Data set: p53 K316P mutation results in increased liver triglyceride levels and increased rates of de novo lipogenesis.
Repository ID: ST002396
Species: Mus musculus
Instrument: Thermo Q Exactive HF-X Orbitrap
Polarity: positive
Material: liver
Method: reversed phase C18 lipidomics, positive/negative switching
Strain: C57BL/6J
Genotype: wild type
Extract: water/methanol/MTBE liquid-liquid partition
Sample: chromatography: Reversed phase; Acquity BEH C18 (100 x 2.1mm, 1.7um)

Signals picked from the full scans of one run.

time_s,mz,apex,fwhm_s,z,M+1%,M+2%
91,218.714,5.8e5,29,-,-,-
92,415.211,2.9e7,15,1,26,5
92,293.211,6.5e6,22,1,20,-
92,432.238,2.2e6,15,1,26,-
92,516.332,1.5e6,15,1,30,-
92,502.316,1.1e6,15,-,-,-
92,459.249,1.1e6,15,1,25,-
92,460.269,8.2e5,13,1,22,-
92,281.138,7.5e5,15,-,-,-
93,437.193,1.1e7,17,1,26,4
93,289.227,2.0e6,13,1,20,-
93,465.369,6.7e5,28,1,38,-
93,495.380,6.5e5,39,1,53,-
95,505.361,5.0e6,32,1,30,-
95,308.199,7.4e5,21,-,-,-
95,480.330,6.7e5,24,1,31,-
95,373.274,6.1e5,18,-,-,-
95,426.321,6.1e5,23,-,-,-
96,292.226,9.0e6,23,1,17,-
96,275.201,3.5e6,31,-,-,-
96,276.232,2.4e6,21,1,22,-
96,483.380,1.7e6,29,-,-,-
96,235.206,1.7e6,23,1,19,-
96,306.183,1.5e6,15,-,-,-
96,497.395,8.8e5,27,1,36,-
96,318.261,6.3e5,22,-,-,-
96,313.257,5.8e5,23,-,-,-
96,563.403,5.4e5,28,-,-,-
97,268.227,1.2e7,15,1,18,-
97,252.232,5.6e6,18,1,19,-
97,354.241,2.6e6,17,1,19,-
97,316.285,2.0e6,19,-,-,-
97,259.206,1.6e6,36,1,23,-
97,449.373,1.5e6,38,-,-,-
97,481.400,7.5e5,27,-,-,-
97,215.179,6.2e5,20,-,-,-
97,484.363,5.4e5,27,-,-,-
97,341.243,5.1e5,45,-,-,-
97,368.279,5.1e5,16,-,-,-
99,290.209,1.5e7,17,1,18,-
99,314.269,2.7e6,23,1,24,-
99,247.206,2.7e6,18,1,21,-
99,281.247,1.7e6,18,1,21,-
99,233.190,1.6e6,19,1,24,-
99,253.253,1.5e6,18,1,18,-
99,440.337,8.9e5,22,-,-,-
99,509.396,8.2e5,26,-,-,-
99,477.367,7.5e5,27,-,-,-
99,471.379,6.4e5,23,-,-,-
99,311.258,6.1e5,17,-,-,-
99,551.403,5.8e5,27,-,-,-
99,677.472,5.4e5,57,-,-,-
100,251.200,6.8e6,15,1,19,-
100,387.193,3.9e6,15,1,21,-
100,223.206,1.8e6,15,1,18,-
100,519.377,1.8e6,37,1,33,-
100,521.393,1.7e6,28,1,35,-
100,254.248,1.5e6,20,1,18,-
100,331.130,1.3e6,17,1,24,-
100,320.277,1.3e6,24,1,24,-
100,217.195,1.2e6,26,-,-,-
100,329.220,1.2e6,17,1,21,-
100,491.383,1.1e6,24,1,28,-
100,205.195,1.0e6,15,-,-,-
100,494.365,1.0e6,23,-,-,-
100,299.258,1.0e6,19,-,-,-
100,409.175,8.0e5,15,-,-,-
100,435.358,7.4e5,33,-,-,-
100,414.373,7.1e5,15,-,-,-
100,506.345,7.0e5,27,-,-,-
100,274.235,6.6e5,15,-,-,-
100,646.478,5.2e5,32,-,-,-
101,298.274,8.4e6,19,1,20,-
101,533.393,1.3e6,33,1,29,-
101,432.347,6.0e5,33,-,-,-
101,369.348,5.8e5,22,-,-,-
103,453.369,1.2e6,23,-,-,-
104,322.293,1.8e6,18,1,19,-
104,341.305,1.1e6,19,-,-,-
104,535.409,1.0e6,27,-,-,-
104,463.351,5.7e5,44,-,-,-
104,313.274,5.7e5,43,-,-,-
105,507.377,7.2e6,26,1,30,-
105,306.240,1.5e6,20,-,-,-
105,231.211,6.6e5,35,-,-,-
105,305.259,5.5e5,18,-,-,-
105,370.212,5.1e5,26,-,-,-
106,278.248,9.3e6,21,1,20,-
106,467.385,2.7e6,26,1,39,-
106,485.395,1.6e6,24,-,-,-
106,230.248,9.1e5,17,-,-,-
108,270.243,1.6e6,26,-,-,-
108,508.361,1.4e6,29,-,-,-
108,494.345,1.1e6,27,1,28,-
108,332.199,1.1e6,23,1,27,-
108,433.379,8.5e5,32,-,-,-
108,450.377,5.2e5,33,-,-,-
109,316.225,1.6e7,21,1,20,-
109,294.243,1.3e7,37,1,20,-
109,277.216,1.2e7,38,1,21,-
